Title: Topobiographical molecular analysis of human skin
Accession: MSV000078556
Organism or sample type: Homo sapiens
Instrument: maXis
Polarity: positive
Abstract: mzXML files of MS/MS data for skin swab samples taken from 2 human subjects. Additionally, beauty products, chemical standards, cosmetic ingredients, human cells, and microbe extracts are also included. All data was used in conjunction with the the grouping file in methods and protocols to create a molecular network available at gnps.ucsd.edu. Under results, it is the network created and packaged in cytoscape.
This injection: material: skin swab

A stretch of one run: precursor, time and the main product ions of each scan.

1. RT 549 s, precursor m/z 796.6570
intense at m/z 227.201.
moderate at m/z 175.136,228.206,255.235.
faint at m/z 159.140,213.170,309.283,327.760,332.220,351.253,365.135,393.290,640.957,794.561.

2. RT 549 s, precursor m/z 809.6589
intense at m/z 115.110,117.091,173.154,175.131,231.193,283.262,291.214,365.135.
moderate at m/z 227.203,250.205,255.232,474.850,773.122,804.102.

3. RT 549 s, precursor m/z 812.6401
intense at m/z 809.616,810.116,810.615,811.118.
moderate at m/z 115.111,117.093,157.119,173.153,227.203,231.194,233.177,269.721,365.139,808.606.

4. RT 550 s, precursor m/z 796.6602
intense at m/z 227.201.
moderate at m/z 173.156,175.135,177.109,199.171,228.202,231.194,233.177,255.232,279.718,365.139,792.573,794.600,795.061.

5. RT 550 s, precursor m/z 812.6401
intense at m/z 809.615,810.116,810.617.
moderate at m/z 115.111,117.091,133.086,173.154,175.132,231.194,283.266,309.277,801.098,801.618,811.119.

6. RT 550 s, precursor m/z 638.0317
intense at m/z 635.489,635.990,636.493.
moderate at m/z 115.111,117.091,173.154,231.198,626.974,627.476,627.976,629.449.
faint at m/z 174.157,233.174,269.719.

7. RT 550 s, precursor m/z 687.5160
intense at m/z 109.107,207.175,213.164,262.717,270.711,274.176,293.199,301.726,314.698,377.206,383.269,508.235,603.503,678.103.

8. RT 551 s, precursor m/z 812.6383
intense at m/z 809.613,810.117,810.618,811.117.
moderate at m/z 115.112,117.092,173.154,233.175,283.268,365.137,801.607.
faint at m/z 115.075,175.131,269.727.

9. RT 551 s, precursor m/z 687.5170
intense at m/z 95.085,99.117,109.100,111.114,229.142,283.160,389.283,440.786,494.381,503.330,653.465,667.444,684.528,685.524.

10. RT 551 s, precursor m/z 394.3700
intense at m/z 134.095,323.254.
moderate at m/z 88.964,94.066,106.066,115.055,119.073,123.940,135.101,226.947,230.915,237.156,252.053,260.935.

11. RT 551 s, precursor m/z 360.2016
intense at m/z 105.033,163.076.
moderate at m/z 98.069,106.037,107.967,164.078,225.151,298.814.
faint at m/z 191.028,237.129,241.039.

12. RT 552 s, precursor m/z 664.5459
intense at m/z 115.113,117.091,173.157,175.133,309.278,429.282,655.996,656.499,656.998,658.482,658.981,661.462,662.179,662.505.

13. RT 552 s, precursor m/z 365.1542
intense at m/z 105.036,151.091,158.962,195.056,243.098,244.104,362.710.

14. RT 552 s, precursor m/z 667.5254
intense at m/z 664.510,665.011,665.513.
moderate at m/z 157.121,173.153,199.168,231.188,619.446,655.989,656.500,658.195,665.596,665.800,666.009.

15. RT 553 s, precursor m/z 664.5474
intense at m/z 115.112,117.092,173.155,175.134,231.193,233.177,282.273,289.239,365.134,656.001,656.499,657.501,661.835,662.454.

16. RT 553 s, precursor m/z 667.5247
intense at m/z 664.511,665.012,665.512.
moderate at m/z 173.153,231.198,327.759,655.997,656.503,658.472,666.019.
faint at m/z 115.111,117.091,233.174,657.004.

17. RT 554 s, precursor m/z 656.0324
intense at m/z 115.112,117.089,173.153,231.196,232.196,233.175,269.720,289.239,356.778,357.274,411.357,443.842,473.850,653.514.

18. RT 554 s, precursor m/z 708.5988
intense at m/z 227.201,365.136.
moderate at m/z 192.948,228.204,229.208,255.212,366.139,367.145,367.210,684.965.
faint at m/z 215.131,447.305,523.893,705.979.

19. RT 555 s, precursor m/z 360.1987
intense at m/z 105.034,163.075.
moderate at m/z 106.033,107.081,164.078,183.097,219.033.
faint at m/z 107.969,125.940,129.983,331.264,358.361.

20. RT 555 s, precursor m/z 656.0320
intense at m/z 115.112,117.091,173.153,231.195,233.174,243.176,269.717,298.741,327.764,653.489.
moderate at m/z 270.220,272.193,289.237,384.297.

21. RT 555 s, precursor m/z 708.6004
intense at m/z 227.199,365.135.
moderate at m/z 199.167,228.202,366.141,383.136,446.330,513.348,669.453,705.506.
faint at m/z 107.091,166.122,349.232,706.612.

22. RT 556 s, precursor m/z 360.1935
intense at m/z 105.033,163.075,164.078.
moderate at m/z 107.971,149.021,157.021,211.048,299.154,331.253.
faint at m/z 190.902.

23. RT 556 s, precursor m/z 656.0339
intense at m/z 115.111,117.090,173.153,231.194,269.720,298.739.
moderate at m/z 232.195,233.175,272.197,272.702,299.245,327.761,330.235,356.781.

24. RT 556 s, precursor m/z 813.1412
intense at m/z 809.615,810.115,810.618,811.116.
moderate at m/z 115.112,117.090,133.087,173.153,175.132,231.194,811.608.
faint at m/z 174.158,233.174,269.717.

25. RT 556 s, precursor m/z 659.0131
intense at m/z 115.113,117.091,173.154,231.195,233.173,655.998,656.499,657.000,657.506.
moderate at m/z 243.174,269.717,272.200,289.236,347.280.

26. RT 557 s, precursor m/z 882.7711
intense at m/z 145.122,217.182,289.236,361.295.
moderate at m/z 146.125,362.299,365.134,433.353,505.409,577.470,578.459,865.701,866.693,879.541.

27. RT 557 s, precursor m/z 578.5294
intense at m/z 199.169,227.203.
moderate at m/z 95.087,117.089,119.088,128.073,200.171,228.207,271.224,301.276,375.270,394.300,562.477,575.760.

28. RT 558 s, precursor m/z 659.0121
intense at m/z 115.112,117.092,173.154,231.194,269.719,301.219,655.997,656.499,657.000.
moderate at m/z 175.128,233.174,243.174,270.220,298.742.

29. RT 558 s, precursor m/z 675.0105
intense at m/z 173.154,177.091,255.229,283.262,365.138,629.467,666.474,670.966,671.481,671.971,672.493,672.801,673.160,673.492.

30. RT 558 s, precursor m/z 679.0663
intense at m/z 255.234,337.105,365.136,366.137,675.480,675.979,676.488,677.453.
moderate at m/z 199.170,283.263,338.107,535.303,674.972,676.993.

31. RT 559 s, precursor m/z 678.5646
intense at m/z 255.231,337.104,365.136,366.136,674.974,675.473,675.976,676.474.
moderate at m/z 199.164,283.265,284.268,297.282,670.512,676.985.

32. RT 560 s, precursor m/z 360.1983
intense at m/z 163.076.
moderate at m/z 105.033,106.037,107.969,164.080.
faint at m/z 149.057,165.085,343.158.

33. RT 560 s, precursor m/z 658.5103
intense at m/z 173.153,231.196,233.175,656.000,656.498,656.999.
moderate at m/z 115.111,117.090,175.133,214.154,269.719,289.236,298.740,299.237.

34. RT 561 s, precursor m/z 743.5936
intense at m/z 107.970,309.274,310.278,385.323,404.291,429.283,655.300,691.437,735.038,735.543,740.553,741.015,741.435,741.557.

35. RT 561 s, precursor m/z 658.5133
intense at m/z 115.112,173.153,231.194,655.995,656.498,656.999.
moderate at m/z 117.091,175.134,233.176,269.721,272.193,298.739,301.218,327.758.

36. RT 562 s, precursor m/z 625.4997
intense at m/z 173.154,185.783,190.155,214.156,228.202,229.213,258.190,259.226,269.724,345.860,348.292,588.540,622.526,623.469.

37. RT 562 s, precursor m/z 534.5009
intense at m/z 199.168,200.171.
moderate at m/z 118.075,154.077,155.138,159.977,175.139,227.201,247.122,257.250,299.938,455.367,471.379,517.454.

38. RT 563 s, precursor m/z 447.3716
intense at m/z 149.023,167.033.
moderate at m/z 99.113,107.966,121.026,141.164,150.027,168.039,191.138,204.989,273.104,307.189,335.227,369.339.

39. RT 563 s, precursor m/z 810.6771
intense at m/z 115.112,117.091,173.154,231.194,233.175,365.137.
moderate at m/z 174.156,175.133,283.259,291.215,349.253,366.139,369.253,809.112.

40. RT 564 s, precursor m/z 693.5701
intense at m/z 117.092,157.126,173.156,175.133,290.245,439.347,685.013,685.519,687.985,690.580,691.311,691.478,691.510,692.022.

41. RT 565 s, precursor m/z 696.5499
intense at m/z 693.533,694.033,694.536.
moderate at m/z 115.113,117.091,173.156,231.194,301.214,685.017,685.512,695.037.
faint at m/z 269.719,309.279,429.277.

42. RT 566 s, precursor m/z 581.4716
intense at m/z 97.102,141.117,173.155,227.202,239.143,255.262,270.217,282.275,327.343,499.404,537.556,542.435,563.504,572.702.

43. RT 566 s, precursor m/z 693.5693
intense at m/z 115.110,117.091,173.154,175.130,231.198,685.019,685.524,687.493.
moderate at m/z 115.076,174.152,233.172,289.235,347.278,687.997.

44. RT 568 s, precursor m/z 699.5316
intense at m/z 696.011,696.512,697.013.
moderate at m/z 173.154,697.513,698.019.
faint at m/z 231.198,429.278,687.993,688.505.

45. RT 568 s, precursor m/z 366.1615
intense at m/z 96.090,117.087,243.096,244.216,299.274,349.207.

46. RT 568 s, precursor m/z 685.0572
intense at m/z 115.111,117.091,173.153,231.197,233.174,269.717,298.741,327.764,683.498.
moderate at m/z 175.133,289.234,301.220,405.322,682.505.

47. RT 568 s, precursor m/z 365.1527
intense at m/z 105.036,107.964,112.086,129.990,151.094,158.961,163.085,222.018,243.101,252.873.

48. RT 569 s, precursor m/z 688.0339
intense at m/z 173.153,233.174,685.017,685.518,686.016,686.518.
moderate at m/z 115.112,117.091,231.194,241.204,243.180,269.724,298.743,327.757.

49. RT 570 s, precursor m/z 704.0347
intense at m/z 365.136,366.134.
moderate at m/z 117.090,173.154,309.277,672.626,695.481,696.489,699.995,700.496,701.392,701.542,701.816,702.179.

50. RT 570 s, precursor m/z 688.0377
intense at m/z 115.112,173.154,231.196,233.173,685.015,685.519,686.023.
moderate at m/z 117.091,174.157,269.718,289.239,298.740,327.761,686.516.

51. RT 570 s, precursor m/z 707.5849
intense at m/z 365.136,703.995,704.493.
moderate at m/z 115.111,255.206,323.290,366.137,695.499,704.188,704.832,704.997,705.365,705.506,706.001.

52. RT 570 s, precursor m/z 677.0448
intense at m/z 337.106,365.136.
moderate at m/z 107.966,115.112,173.151,175.134,233.177,283.264,289.232,366.146,669.232,673.504,673.593,675.458.

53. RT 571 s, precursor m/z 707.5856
intense at m/z 365.137,366.140,703.992,704.501,705.000.
moderate at m/z 365.181,367.142,367.297,542.712,627.542,704.653,704.779,705.512,705.972.

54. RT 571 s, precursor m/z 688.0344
intense at m/z 115.112,173.152,231.195,685.019,685.518,686.022,686.521.
moderate at m/z 117.090,175.135,214.155,233.175,269.719,270.219,298.742.

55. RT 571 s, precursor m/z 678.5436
intense at m/z 337.106,365.135.
moderate at m/z 115.113,173.156,175.132,231.197,283.267,284.264,338.104,366.133,407.304,663.508,676.185,677.013.

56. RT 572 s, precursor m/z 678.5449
intense at m/z 117.090,173.153,337.106,365.135,366.141.
moderate at m/z 115.110,175.133,231.194,233.175,289.238,291.212,338.107,675.533,676.843.

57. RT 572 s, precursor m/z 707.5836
intense at m/z 365.138,366.140,703.999,704.495,704.999.
moderate at m/z 173.153,177.110,231.197,367.138,612.425,690.547,704.608,705.490,705.976.

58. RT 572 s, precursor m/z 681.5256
intense at m/z 115.111,117.091,173.154,269.721,337.103,365.135,366.138,678.508,679.009,679.508.
moderate at m/z 231.194,270.723,327.760,680.013.

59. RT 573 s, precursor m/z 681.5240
intense at m/z 115.112,173.153,269.719,298.740,337.106,365.136,366.140,678.508,679.011,679.507.
moderate at m/z 117.092,233.177,414.817,680.008.

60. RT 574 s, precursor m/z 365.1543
intense at m/z 129.990,148.992,151.101,164.084,223.160,226.950,243.103,244.096,319.289,331.851,363.169.
moderate at m/z 158.961.

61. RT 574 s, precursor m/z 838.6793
intense at m/z 115.115,117.092,173.156,203.129,231.198,233.176,365.138,409.791,486.313,558.480,562.377,835.630,836.583,837.045.

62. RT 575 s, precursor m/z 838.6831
intense at m/z 115.112,173.152,227.205,231.196,233.173,250.215,309.282,667.166,778.527,830.130,834.590,835.551,835.629,837.120.

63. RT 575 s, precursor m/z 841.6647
intense at m/z 173.154,838.636,839.140,839.639,840.145.
moderate at m/z 115.112,117.092,118.096,175.136,233.185,366.159,830.655,838.799,839.258.

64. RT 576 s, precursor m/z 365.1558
intense at m/z 107.966,123.040,129.988,151.101,163.073,164.076,214.973,221.147,225.184,243.098,253.917,295.086,308.892,363.414.

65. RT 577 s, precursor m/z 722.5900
intense at m/z 101.096,117.091,157.124,173.159,231.191,233.174,283.263,284.806,337.107,656.475,714.039,714.550,718.619,720.178.

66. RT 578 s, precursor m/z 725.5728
intense at m/z 722.553,723.050,723.555.
moderate at m/z 115.111,159.138,173.152,231.195,291.212,337.107,621.407,719.832,722.327,723.328,724.053.

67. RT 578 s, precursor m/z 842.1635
intense at m/z 115.111,838.633,839.136,839.639,840.136,840.641.
moderate at m/z 117.091,173.152,174.157,203.165,227.201,233.173,465.341,838.923.

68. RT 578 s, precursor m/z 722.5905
intense at m/z 115.072,115.111,117.090,173.154,231.192,327.754,714.040,714.549,719.602,719.982,720.206.
moderate at m/z 175.133,706.808,715.044.

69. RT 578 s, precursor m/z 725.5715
intense at m/z 722.552,723.055,723.558.
moderate at m/z 115.075,173.154,233.173,298.741,301.221,405.315,721.530,721.941,722.324,723.327,724.054.

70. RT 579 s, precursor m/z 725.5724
intense at m/z 722.553,723.054,723.555.
moderate at m/z 115.112,117.090,173.153,175.132,714.036,722.325,724.058.
faint at m/z 116.114,231.193,233.175,298.738.

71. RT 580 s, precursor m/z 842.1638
intense at m/z 838.635,839.138,839.637,840.139.
moderate at m/z 115.111,117.091,173.153,174.158,175.135,231.196,840.633.
faint at m/z 233.175,347.280,839.249.

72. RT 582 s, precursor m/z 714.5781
intense at m/z 115.111,117.092,173.153,174.157,175.130,231.195,233.175,269.716,283.266,298.740,301.220,377.208,422.362,712.484.

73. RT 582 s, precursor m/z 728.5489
intense at m/z 725.029,725.532,726.034.
moderate at m/z 173.152,726.535.
faint at m/z 115.110,727.030.

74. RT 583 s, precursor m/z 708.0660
intense at m/z 365.136,366.140.
moderate at m/z 115.076,173.153,174.150,175.131,227.200,231.195,233.176,367.136,376.002,705.516,706.495,706.543.

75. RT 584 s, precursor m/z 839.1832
intense at m/z 115.112,117.091,173.153,175.134,231.195,347.276,830.122,837.629.
moderate at m/z 174.153,176.137,227.201,233.174,289.234,727.513.

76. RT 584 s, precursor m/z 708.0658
intense at m/z 365.135,366.138,704.498,706.521.
moderate at m/z 117.089,173.154,175.128,231.191,311.291,367.149,369.807,704.622,705.513,706.484.

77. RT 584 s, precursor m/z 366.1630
intense at m/z 119.082,135.106,158.965,166.161,182.889,215.172,243.101,244.101,329.241.

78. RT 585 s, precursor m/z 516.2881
intense at m/z 177.091.
moderate at m/z 105.032,178.094,237.165,321.173,377.194,378.194.
faint at m/z 106.037,141.164,292.238,323.162,379.296,382.848,477.311.

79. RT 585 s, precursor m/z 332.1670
intense at m/z 105.034,149.060.
moderate at m/z 105.125,106.036,107.966,129.986,149.023,150.064,184.893,203.117,205.162,221.112,315.255.

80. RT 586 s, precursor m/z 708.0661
intense at m/z 117.089,173.153,231.195,365.135.
moderate at m/z 115.112,233.178,290.219,313.285,327.759,360.868,366.136,554.745,705.510,706.521.

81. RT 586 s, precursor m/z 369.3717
intense at m/z 95.084,103.876,108.092,118.081,119.083,121.103,149.137,159.065,161.130,179.184,215.182,287.265,367.146,367.336.

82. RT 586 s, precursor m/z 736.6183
intense at m/z 227.200,255.231,283.263,732.536,733.012,733.520,734.029,734.521.
moderate at m/z 115.112,228.204,256.238,293.715,487.304,735.015.

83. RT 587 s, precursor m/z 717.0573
intense at m/z 115.110,117.091,173.154,177.089,231.195,714.041,714.537,715.039,715.534.
moderate at m/z 233.174,269.718,298.741,327.764,377.194.

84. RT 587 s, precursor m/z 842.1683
intense at m/z 838.637,839.140,839.644.
moderate at m/z 115.112,117.090,118.094,173.154,174.154,175.132,231.194,233.173,831.121,840.144,840.649.

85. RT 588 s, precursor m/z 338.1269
intense at m/z 133.087,159.125,184.887,272.119.

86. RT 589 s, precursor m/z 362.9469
intense at m/z 105.034,163.073,164.082,226.961.
moderate at m/z 106.038,107.965,133.085,165.081,231.169,361.216.

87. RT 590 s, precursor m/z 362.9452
intense at m/z 105.034,106.037,145.957,158.965,163.078,164.079,165.076,226.946,244.105,361.153.

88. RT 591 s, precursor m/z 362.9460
intense at m/z 105.033,163.074,164.077,226.950,319.285.
moderate at m/z 141.115,227.953,277.183,294.933,321.274,329.212,344.154,345.165,360.356.

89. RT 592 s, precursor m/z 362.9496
intense at m/z 158.964,163.075.
moderate at m/z 105.034,143.989,151.096,164.082,226.957,243.099,294.936,296.101,319.289,327.814,340.853,361.378.

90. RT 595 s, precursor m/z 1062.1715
intense at m/z 141.113.
moderate at m/z 112.086,142.115,650.880,943.113.
faint at m/z 211.143,214.915,406.770,476.867,676.783,842.705,892.725,1041.940.

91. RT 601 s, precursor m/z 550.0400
intense at m/z 527.023,538.533,539.034.
moderate at m/z 115.965,526.031,526.523,527.523,528.025,529.016,534.030,537.030,538.034,539.534,540.527.
